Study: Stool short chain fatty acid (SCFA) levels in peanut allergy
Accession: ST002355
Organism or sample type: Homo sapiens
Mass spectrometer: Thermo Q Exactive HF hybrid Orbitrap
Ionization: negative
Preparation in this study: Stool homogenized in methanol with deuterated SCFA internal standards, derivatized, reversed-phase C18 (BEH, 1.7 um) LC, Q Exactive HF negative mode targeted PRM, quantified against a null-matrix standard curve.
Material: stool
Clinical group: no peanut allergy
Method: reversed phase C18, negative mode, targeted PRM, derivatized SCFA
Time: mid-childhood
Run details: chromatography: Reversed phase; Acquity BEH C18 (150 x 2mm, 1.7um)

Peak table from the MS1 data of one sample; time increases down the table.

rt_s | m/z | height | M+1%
355 | 235.9904 | 1.8e4 | -
355 | 207.9839 | 7.9e3 | -
355 | 258.8194 | 7.2e3 | -
355 | 161.0449 | 6.2e3 | -
355 | 370.8870 | 5.5e3 | -
355 | 174.9966 | 7.4e3 | -
355 | 174.8284 | 7.3e3 | -
355 | 341.9061 | 6.0e3 | -
355 | 333.9386 | 5.5e3 | -
355 | 321.9041 | 1.1e4 | -
355 | 307.9168 | 8.3e3 | -
355 | 182.9769 | 5.9e3 | -
355 | 202.9287 | 5.8e3 | -
355 | 221.8424 | 1.1e4 | -
355 | 269.8454 | 9.0e3 | -
355 | 262.8927 | 7.6e3 | -
355 | 252.9966 | 6.9e3 | -
356 | 218.9633 | 8.0e3 | -
356 | 242.9899 | 6.3e3 | -
356 | 219.8454 | 1.7e4 | -
356 | 301.9187 | 1.7e4 | -
356 | 225.9156 | 1.6e4 | -
356 | 287.9062 | 1.4e4 | -
356 | 214.0485 | 6.6e3 | -
356 | 189.8703 | 1.9e4 | -
356 | 255.8579 | 1.2e4 | -
356 | 159.9384 | 1.1e4 | -
356 | 317.9456 | 9.8e3 | -
356 | 227.9129 | 5.9e3 | -
357 | 242.8749 | 7.1e3 | -
357 | 302.9914 | 5.5e3 | -
357 | 213.8731 | 1.6e4 | -
357 | 189.1320 | 1.4e4 | -
357 | 296.0529 | 1.4e4 | -
357 | 404.0855 | 1.2e4 | -
357 | 409.0774 | 1.2e4 | -
357 | 379.0636 | 9.4e3 | -
358 | 377.0665 | 2.7e4 | -
358 | 337.0797 | 8.7e3 | -
358 | 161.8492 | 6.9e3 | -
358 | 182.8963 | 6.2e3 | -
358 | 281.0259 | 5.6e3 | -
358 | 243.9265 | 5.9e3 | -
358 | 291.0741 | 8.2e3 | -
358 | 200.9974 | 2.6e4 | -
358 | 289.0122 | 5.7e3 | -
359 | 215.8867 | 1.4e4 | -
359 | 211.9924 | 6.6e3 | -
359 | 333.8988 | 8.4e3 | -
359 | 202.9287 | 5.6e3 | -
359 | 235.9905 | 1.7e4 | -
359 | 343.8677 | 1.5e4 | -
360 | 269.9264 | 7.2e3 | -
360 | 341.9062 | 7.1e3 | -
360 | 221.0042 | 7.1e3 | -
360 | 174.9974 | 6.7e3 | -
360 | 332.9327 | 6.3e3 | -
360 | 290.9915 | 5.5e3 | -
360 | 259.8974 | 7.3e3 | -
360 | 429.8604 | 6.7e3 | -
360 | 168.0021 | 5.6e3 | -
361 | 325.9017 | 1.2e4 | -
361 | 315.8337 | 1.1e4 | -
361 | 321.0694 | 6.3e3 | -
361 | 216.8718 | 6.2e3 | -
361 | 160.9148 | 6.0e3 | -
361 | 171.0269 | 5.6e3 | -
361 | 209.9211 | 2.1e4 | -
361 | 322.0631 | 1.9e4 | -
361 | 347.0850 | 1.3e4 | -
361 | 294.0737 | 6.8e3 | -
361 | 252.9964 | 5.9e3 | -
361 | 198.8850 | 6.1e3 | -
361 | 179.8620 | 5.5e3 | -
362 | 357.0847 | 2.5e4 | 19
362 | 173.9440 | 7.5e3 | -
362 | 197.9399 | 5.7e3 | -
362 | 311.8340 | 1.1e4 | -
362 | 167.0205 | 6.1e3 | -
362 | 217.8838 | 8.8e3 | -
362 | 213.8875 | 5.9e3 | -
363 | 265.1311 | 1.5e4 | -
363 | 398.0825 | 9.5e3 | -
363 | 252.9967 | 6.2e3 | -
363 | 372.9033 | 6.4e3 | -
363 | 182.9881 | 5.8e3 | -
363 | 359.8718 | 5.7e3 | -
363 | 237.9249 | 1.0e4 | -
363 | 236.0678 | 7.2e3 | -
363 | 189.1320 | 7.2e3 | -
363 | 294.9863 | 5.5e3 | -
363 | 272.9809 | 5.5e3 | -
363 | 305.0741 | 1.5e4 | -
363 | 163.0394 | 5.7e3 | -
364 | 254.8924 | 1.3e4 | -
364 | 231.8714 | 8.0e3 | -
364 | 207.9841 | 7.7e3 | -
364 | 235.9897 | 1.7e4 | -
364 | 308.9985 | 7.0e3 | -
364 | 174.9968 | 6.9e3 | -
364 | 333.9385 | 6.0e3 | -
365 | 195.9243 | 5.7e3 | -
365 | 323.1618 | 5.6e3 | -
365 | 261.1348 | 1.2e4 | -
365 | 153.9961 | 1.0e4 | -
365 | 240.9942 | 9.4e3 | -
365 | 187.9415 | 1.0e4 | -
365 | 277.0947 | 9.3e3 | -
365 | 433.8721 | 7.6e3 | -
365 | 248.9001 | 5.9e3 | -
365 | 323.9011 | 5.6e3 | -
366 | 370.8870 | 5.8e3 | -
366 | 334.0664 | 9.0e3 | -
366 | 362.1842 | 1.7e4 | -
366 | 342.8254 | 1.1e4 | -
366 | 222.9110 | 8.0e3 | -
366 | 237.8976 | 7.0e3 | -
366 | 174.8281 | 6.0e3 | -
366 | 235.9904 | 1.8e4 | -
366 | 275.9065 | 1.1e4 | -
366 | 207.9840 | 8.1e3 | -
366 | 341.9062 | 6.1e3 | -
367 | 155.8649 | 1.2e4 | -
367 | 174.9965 | 7.6e3 | -
367 | 169.0500 | 6.3e3 | -
367 | 267.8873 | 5.7e3 | -
368 | 307.1054 | 1.3e4 | -
368 | 228.9636 | 8.4e3 | -
368 | 389.1242 | 8.1e3 | -
368 | 356.1107 | 9.7e3 | -
368 | 288.9370 | 7.2e3 | -
368 | 195.9067 | 6.3e3 | -
369 | 174.9979 | 7.1e3 | -
369 | 287.9131 | 6.3e3 | -
369 | 175.8255 | 5.6e3 | -
369 | 159.1020 | 6.0e3 | -
369 | 166.8940 | 6.0e3 | -
369 | 176.9225 | 5.5e3 | -
370 | 195.9243 | 6.0e3 | -
370 | 252.9962 | 5.8e3 | -
370 | 207.9842 | 7.6e3 | -
370 | 256.9554 | 5.6e3 | -
370 | 235.9904 | 1.8e4 | -
370 | 177.8650 | 8.5e3 | -
370 | 174.8285 | 6.9e3 | -
370 | 296.0892 | 8.2e3 | -
370 | 311.8524 | 6.1e3 | -
370 | 242.8748 | 6.0e3 | -
371 | 211.9924 | 6.4e3 | -
371 | 344.1105 | 2.6e4 | -
371 | 206.0570 | 1.1e4 | -
371 | 263.8559 | 5.9e3 | -
371 | 288.9009 | 5.6e3 | -
371 | 421.0111 | 8.2e3 | -
371 | 174.9979 | 7.2e3 | -
371 | 260.0048 | 6.3e3 | -
371 | 363.8701 | 6.1e3 | -
371 | 248.9189 | 5.8e3 | -
371 | 168.9888 | 3.0e4 | -
371 | 225.0619 | 6.1e3 | -
371 | 301.0122 | 5.6e3 | -
372 | 247.9240 | 1.9e4 | -
372 | 419.0133 | 1.0e4 | -
372 | 241.1024 | 9.7e3 | -
372 | 172.8297 | 1.5e4 | -
372 | 254.0785 | 1.3e4 | -
372 | 256.8899 | 9.0e3 | -
372 | 300.0842 | 1.4e4 | -
372 | 159.8861 | 6.3e3 | -
372 | 238.0833 | 2.3e4 | -
372 | 235.9904 | 1.7e4 | -
372 | 252.9968 | 6.2e3 | -
373 | 347.0593 | 7.0e3 | -
373 | 311.0825 | 8.5e3 | -
373 | 160.9148 | 5.8e3 | -
374 | 168.8357 | 1.9e4 | -
374 | 191.9312 | 7.0e3 | -
374 | 171.0194 | 5.6e3 | -
374 | 311.8754 | 8.4e3 | -
375 | 170.8327 | 2.6e4 | -
375 | 273.9238 | 7.1e3 | -
375 | 204.9368 | 6.3e3 | -
375 | 313.8724 | 6.2e3 | -
375 | 202.9971 | 5.9e3 | -
375 | 169.0500 | 5.5e3 | -
376 | 325.0560 | 6.3e3 | -
376 | 237.8976 | 5.7e3 | -
376 | 293.0452 | 7.0e3 | -
376 | 386.1214 | 1.0e4 | -
376 | 309.0847 | 8.6e3 | -
376 | 252.9967 | 7.3e3 | -
376 | 203.0135 | 6.5e3 | -
376 | 318.8754 | 6.4e3 | -
376 | 332.9226 | 6.0e3 | -
376 | 355.9571 | 1.9e4 | -
376 | 320.0642 | 1.6e4 | -
376 | 340.1156 | 5.8e3 | -
377 | 353.9593 | 3.0e4 | -
377 | 263.1504 | 1.3e4 | -
377 | 281.0259 | 6.3e3 | -
